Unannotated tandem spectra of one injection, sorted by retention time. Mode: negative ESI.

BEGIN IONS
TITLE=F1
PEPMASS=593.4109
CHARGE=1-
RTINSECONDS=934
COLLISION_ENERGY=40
121.9985 26
286.1805 31
302.2980 100
584.7429 35
END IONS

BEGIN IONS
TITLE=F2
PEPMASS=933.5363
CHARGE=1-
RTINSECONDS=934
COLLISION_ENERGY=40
78.9595 42
254.0404 50
302.2865 100
303.7702 41
364.8123 44
876.4296 43
887.8154 43
END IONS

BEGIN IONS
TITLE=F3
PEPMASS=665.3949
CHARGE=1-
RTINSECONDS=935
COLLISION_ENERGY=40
51.3976 25
62.2362 22
100.6412 28
144.7648 25
302.2783 100
END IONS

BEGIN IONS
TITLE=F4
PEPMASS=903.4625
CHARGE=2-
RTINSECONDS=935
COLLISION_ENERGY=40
172.9378 24
191.9574 20
283.2654 29
291.7580 25
297.5667 22
301.7959 20
302.2944 100
304.2232 23
852.2537 23
1307.9843 23
END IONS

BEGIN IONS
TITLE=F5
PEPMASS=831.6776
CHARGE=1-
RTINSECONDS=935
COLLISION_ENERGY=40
283.2650 100
302.2863 7
547.4052 5
END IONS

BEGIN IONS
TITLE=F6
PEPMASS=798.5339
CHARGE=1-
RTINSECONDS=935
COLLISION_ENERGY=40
194.8355 43
302.2698 99
302.3124 100
408.1642 41
628.0665 41
END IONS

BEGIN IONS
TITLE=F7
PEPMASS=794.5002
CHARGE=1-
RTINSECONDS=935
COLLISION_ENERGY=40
129.9004 53
255.2359 51
302.3087 100
331.2658 51
598.7349 54
END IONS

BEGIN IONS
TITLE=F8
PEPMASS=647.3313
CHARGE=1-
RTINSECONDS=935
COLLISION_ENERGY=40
167.9827 25
269.1845 26
278.7133 26
302.2802 54
302.3133 28
523.5380 29
647.3278 100
END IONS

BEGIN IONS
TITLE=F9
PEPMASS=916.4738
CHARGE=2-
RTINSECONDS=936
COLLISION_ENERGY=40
126.0562 4
138.0562 4
150.0579 3
152.9967 3
154.0510 4
162.0209 3
206.4263 3
208.7606 3
283.2635 6
290.0887 27
302.2993 7
387.6422 3
644.7354 3
842.5527 8
916.4717 100
1086.6420 3
1453.1165 3
1542.8374 14
1543.8541 11
END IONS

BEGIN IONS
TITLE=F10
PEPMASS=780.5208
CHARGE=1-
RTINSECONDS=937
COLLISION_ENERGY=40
64.0554 34
72.9192 29
78.9597 51
101.1296 46
103.9215 34
147.1732 32
175.8125 33
199.1973 31
216.0152 38
302.3055 100
END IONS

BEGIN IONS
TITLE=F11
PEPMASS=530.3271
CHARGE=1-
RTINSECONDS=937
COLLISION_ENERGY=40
78.9594 54
149.1236 38
153.9879 29
267.2702 47
302.2911 100
309.7553 35
340.3203 36
374.7820 38
END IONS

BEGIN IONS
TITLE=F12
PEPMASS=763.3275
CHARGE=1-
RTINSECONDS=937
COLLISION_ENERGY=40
59.0140 8
274.8819 100
296.2399 10
299.8288 9
302.2829 27
302.3178 12
350.9525 9
501.0928 35
519.1037 30
603.8098 10
722.3882 10
743.8780 9
END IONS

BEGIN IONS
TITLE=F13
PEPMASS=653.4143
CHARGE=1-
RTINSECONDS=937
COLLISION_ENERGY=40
129.0359 23
149.1127 30
204.7966 27
215.8847 24
248.3123 25
302.2809 70
381.1610 29
409.1898 100
438.4913 31
END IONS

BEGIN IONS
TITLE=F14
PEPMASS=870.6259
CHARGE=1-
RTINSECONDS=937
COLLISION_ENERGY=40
78.9592 40
197.0775 24
286.8780 26
302.2947 100
311.3716 24
END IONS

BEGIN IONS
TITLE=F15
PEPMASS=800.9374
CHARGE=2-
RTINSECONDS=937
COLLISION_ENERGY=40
208.7654 42
302.3093 100
376.7523 43
1142.9174 58
END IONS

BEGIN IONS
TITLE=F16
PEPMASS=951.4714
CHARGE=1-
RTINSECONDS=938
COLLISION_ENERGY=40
78.9593 100
101.1255 29
123.9943 28
125.0697 20
129.1322 20
244.8888 25
283.2682 40
302.3024 97
951.4590 57
END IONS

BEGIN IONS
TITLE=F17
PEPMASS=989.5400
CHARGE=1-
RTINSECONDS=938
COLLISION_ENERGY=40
75.9039 11
79.8956 10
83.8849 12
302.2699 20
302.3092 27
347.1782 11
366.9917 12
427.8774 11
501.0933 100
578.6353 12
669.6334 13
703.9978 12
727.2975 26
745.3095 36
END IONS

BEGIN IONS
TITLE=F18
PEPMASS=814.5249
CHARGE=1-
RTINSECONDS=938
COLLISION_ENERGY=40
64.9360 25
78.9591 35
88.9991 25
156.0183 24
164.0640 22
302.2995 100
END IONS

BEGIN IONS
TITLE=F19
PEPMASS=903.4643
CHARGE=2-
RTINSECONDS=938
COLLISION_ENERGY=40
207.8913 17
290.0878 26
298.5856 15
302.2691 22
302.3046 35
370.8031 15
400.4282 18
903.4548 100
955.5696 18
END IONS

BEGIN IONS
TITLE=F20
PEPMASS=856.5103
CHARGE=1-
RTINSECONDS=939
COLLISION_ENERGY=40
78.9593 90
152.9961 77
248.1696 26
283.2654 94
302.2942 100
856.5052 72
END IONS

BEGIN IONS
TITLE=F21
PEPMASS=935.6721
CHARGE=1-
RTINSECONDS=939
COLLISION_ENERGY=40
74.0192 24
78.9592 30
101.8541 25
115.9203 34
193.7746 22
302.3066 88
352.1125 30
353.7420 28
363.1488 29
381.1591 100
625.3821 48
END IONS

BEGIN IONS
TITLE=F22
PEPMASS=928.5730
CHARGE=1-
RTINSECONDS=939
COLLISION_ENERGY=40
78.9595 46
81.1006 43
217.1429 52
300.0090 44
302.2795 100
302.3167 72
END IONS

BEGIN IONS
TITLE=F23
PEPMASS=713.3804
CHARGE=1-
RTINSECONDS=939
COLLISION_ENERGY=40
50.9489 51
108.0256 50
129.9033 52
251.3133 59
302.2896 100
END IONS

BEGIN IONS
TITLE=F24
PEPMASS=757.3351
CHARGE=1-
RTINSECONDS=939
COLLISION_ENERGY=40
59.9981 11
115.9212 100
125.1391 13
130.9446 37
190.8516 12
197.8184 13
245.2464 12
302.2850 65
344.1714 14
END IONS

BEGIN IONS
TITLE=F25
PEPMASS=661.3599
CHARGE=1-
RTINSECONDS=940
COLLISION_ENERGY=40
101.0528 44
151.1149 42
302.2744 100
302.3150 69
END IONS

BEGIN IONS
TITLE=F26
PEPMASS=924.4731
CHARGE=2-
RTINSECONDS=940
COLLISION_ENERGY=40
174.0388 30
302.2980 70
740.1779 47
813.8762 35
838.8751 35
924.4706 100
961.7393 36
998.9164 38
1105.1754 38
END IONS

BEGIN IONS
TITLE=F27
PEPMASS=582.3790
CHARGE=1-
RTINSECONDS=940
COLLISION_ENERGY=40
53.0419 24
65.9146 24
78.9593 40
129.8960 25
193.8156 23
240.0048 23
283.2653 94
302.2967 85
372.2787 23
508.3398 100
END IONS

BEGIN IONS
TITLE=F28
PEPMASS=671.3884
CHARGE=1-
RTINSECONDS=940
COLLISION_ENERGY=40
302.2867 100
381.1592 92
549.6724 35
625.3801 69
END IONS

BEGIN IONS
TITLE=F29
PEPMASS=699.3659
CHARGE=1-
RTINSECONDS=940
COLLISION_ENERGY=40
105.9700 9
106.0102 10
137.1516 10
149.1179 13
302.3060 32
395.1748 22
455.1400 19
506.1557 12
699.3663 100
END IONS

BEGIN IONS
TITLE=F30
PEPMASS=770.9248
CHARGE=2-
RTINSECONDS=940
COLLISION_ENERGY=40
111.6046 38
115.9213 54
116.9285 86
167.5815 37
182.2555 37
192.8291 39
255.2344 100
281.2502 63
302.2733 39
302.3059 80
303.2337 70
572.7621 34
1438.5852 43
END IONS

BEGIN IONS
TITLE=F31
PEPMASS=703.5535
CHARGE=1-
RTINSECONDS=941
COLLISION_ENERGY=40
59.0140 45
109.9910 30
302.2959 100
481.5076 34
506.8528 30
532.7074 35
END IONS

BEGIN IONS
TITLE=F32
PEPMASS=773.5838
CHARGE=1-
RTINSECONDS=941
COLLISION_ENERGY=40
78.9595 26
79.9938 25
98.0079 27
221.7440 28
302.2993 80
529.2274 30
773.5891 100
END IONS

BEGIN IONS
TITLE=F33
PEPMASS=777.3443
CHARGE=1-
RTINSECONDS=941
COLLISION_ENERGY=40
74.9753 23
78.9592 32
81.8961 24
198.9302 34
288.8987 100
301.3740 30
302.2875 77
548.5878 36
END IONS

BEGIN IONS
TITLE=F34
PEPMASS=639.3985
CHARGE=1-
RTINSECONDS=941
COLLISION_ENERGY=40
224.9718 5
302.2969 9
363.1489 31
379.1451 5
381.1592 3
395.1754 100
395.2622 3
584.5206 2
639.3973 27
END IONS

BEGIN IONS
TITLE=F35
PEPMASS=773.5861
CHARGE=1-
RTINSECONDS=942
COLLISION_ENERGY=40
89.8987 44
107.9083 44
132.0614 42
149.1222 46
152.9951 53
302.2834 100
394.3089 48
END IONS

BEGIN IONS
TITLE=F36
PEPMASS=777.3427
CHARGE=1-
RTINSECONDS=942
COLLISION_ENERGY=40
55.0306 21
78.9592 25
116.8981 22
123.1274 21
253.2167 25
253.9363 21
288.8977 84
302.2982 100
END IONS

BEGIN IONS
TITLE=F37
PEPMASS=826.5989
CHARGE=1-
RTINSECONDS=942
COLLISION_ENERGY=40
75.9311 24
78.9592 24
302.2812 100
609.5328 28
END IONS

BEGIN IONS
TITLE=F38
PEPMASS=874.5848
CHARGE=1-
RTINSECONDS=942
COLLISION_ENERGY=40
117.0584 36
208.7619 39
257.7440 35
263.9651 37
281.2459 40
302.2846 100
343.8065 46
END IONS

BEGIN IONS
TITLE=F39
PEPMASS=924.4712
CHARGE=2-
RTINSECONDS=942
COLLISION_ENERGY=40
129.8999 25
148.9395 20
190.7633 19
202.7741 22
266.2059 23
302.2858 100
316.1651 21
323.5405 23
343.9014 25
398.0464 24
450.9107 21
461.0069 22
574.7346 26
924.4691 71
982.1400 25
END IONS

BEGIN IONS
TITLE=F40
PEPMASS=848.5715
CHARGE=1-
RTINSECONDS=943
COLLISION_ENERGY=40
78.9593 54
245.7541 25
255.2308 40
302.2983 100
488.0040 25
761.2415 29
791.2769 29
END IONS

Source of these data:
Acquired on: Thermo Q Exactive HF hybrid Orbitrap
Sample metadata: run type: pooled QC; material: Brain cortex; chromatography: Reversed phase; Thermo Hypersil GOLD aQ (100 x 2.1mm,1.9um)
Dataset: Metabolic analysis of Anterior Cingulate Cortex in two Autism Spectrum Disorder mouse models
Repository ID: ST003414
